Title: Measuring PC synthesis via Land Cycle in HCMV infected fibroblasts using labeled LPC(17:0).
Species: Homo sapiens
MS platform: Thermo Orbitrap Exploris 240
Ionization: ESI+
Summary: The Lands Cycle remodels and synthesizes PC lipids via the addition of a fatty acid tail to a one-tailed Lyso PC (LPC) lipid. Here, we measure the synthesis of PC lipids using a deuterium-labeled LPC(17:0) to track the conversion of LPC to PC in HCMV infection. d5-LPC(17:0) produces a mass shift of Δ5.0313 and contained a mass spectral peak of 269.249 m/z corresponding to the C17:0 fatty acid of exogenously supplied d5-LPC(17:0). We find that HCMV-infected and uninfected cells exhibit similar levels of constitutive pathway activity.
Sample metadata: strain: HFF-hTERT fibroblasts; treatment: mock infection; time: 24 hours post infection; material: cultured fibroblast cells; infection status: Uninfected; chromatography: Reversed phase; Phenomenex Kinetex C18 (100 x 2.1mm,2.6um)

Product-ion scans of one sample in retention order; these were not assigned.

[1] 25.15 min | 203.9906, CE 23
203.991;100
108.080;12
102.971;13
88.978;15

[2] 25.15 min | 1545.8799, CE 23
362.572;92
299.677;90
238.913;79
177.769;100
166.024;84
151.213;81

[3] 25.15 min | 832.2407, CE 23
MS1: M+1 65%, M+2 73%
542.590;8
415.036;12
355.070;100
299.061;18
281.051;11
253.930;10
239.095;13
221.085;9
192.239;8

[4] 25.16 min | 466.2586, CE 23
209.259;94
203.480;100
151.753;78
104.981;89
99.192;81

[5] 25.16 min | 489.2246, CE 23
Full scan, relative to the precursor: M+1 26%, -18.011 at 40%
489.226;100
333.162;6
159.050;6
156.887;6
146.135;6

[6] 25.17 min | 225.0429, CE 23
225.043;100
125.105;37
91.897;29

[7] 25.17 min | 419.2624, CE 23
319.059;77
287.152;76
245.478;90
224.378;82
213.338;69
191.638;89
180.253;83
175.392;100
137.675;73
132.320;73
127.588;74
125.353;73
66.361;75
65.795;95
63.176;67
62.746;71

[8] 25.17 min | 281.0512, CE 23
281.051;100
277.547;58
142.551;41
126.128;48
91.437;55
71.373;44
69.816;51
63.390;48
59.702;51
54.363;52
53.499;52

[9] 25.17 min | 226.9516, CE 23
214.921;87
123.747;90
120.283;79
104.313;100
90.642;84
87.591;86
82.937;86
81.248;94
76.524;78
75.442;73
72.496;69
64.463;86

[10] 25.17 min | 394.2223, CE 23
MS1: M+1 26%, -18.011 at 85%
367.749;100
319.670;86
311.087;90
298.836;87
270.781;96
259.035;99
146.830;97
69.937;93

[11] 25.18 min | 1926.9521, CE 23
932.168;64
801.174;59
674.241;61
474.820;57
459.512;61
315.077;55
202.066;100
201.802;51
151.087;61

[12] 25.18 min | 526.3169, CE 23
455.405;70
442.364;81
408.739;100
159.891;74
